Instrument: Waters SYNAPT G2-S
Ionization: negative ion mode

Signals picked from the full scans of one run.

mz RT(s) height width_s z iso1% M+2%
179.054 317 2.6e2 51 - - -
245.858 317 2.0e2 40 - - -
656.870 317 1.7e2 31 - - -
409.141 320 6.5e2 12 - - -
452.916 320 5.6e2 112 - - -
371.896 320 3.3e2 96 - - -
514.882 320 3.3e2 64 - - -
365.882 320 3.3e2 64 - - -
389.174 320 3.0e2 48 - - -
335.889 320 2.6e2 31 - - -
515.202 320 1.8e2 28 - - -
481.236 325 6.9e2 43 - - -
161.925 325 3.1e2 160 - - -
237.905 325 2.2e2 49 - - -
322.901 325 2.0e2 48 - - -
306.914 325 2.0e2 36 - - -
249.962 325 9.8e1 23 - - -
384.930 328 8.0e2 77 - - -
407.843 328 4.0e2 88 - - -
186.938 328 2.7e2 56 - - -
211.907 328 2.5e2 33 - - -
176.031 328 1.8e2 31 - - -
185.117 333 7.8e2 65 - - -
289.064 333 6.4e2 43 - - -
243.878 333 6.3e2 189 - - -
365.191 333 4.6e2 25 - - -
175.959 333 3.0e2 44 - - -
166.910 333 1.6e2 25 - - -
134.060 336 6.1e2 33 - - -
146.938 336 2.8e2 48 - - -
475.834 336 1.8e2 28 - - -
399.160 341 7.0e2 15 - - -
423.122 341 5.2e2 28 - - -
190.927 341 2.6e2 72 - - -
171.102 341 1.9e2 36 - - -
437.139 344 7.7e2 23 - - -
391.155 344 3.0e2 36 - - -
210.949 344 1.5e2 35 - - -
385.107 348 6.9e2 28 - - -
321.189 348 3.3e2 16 - - -
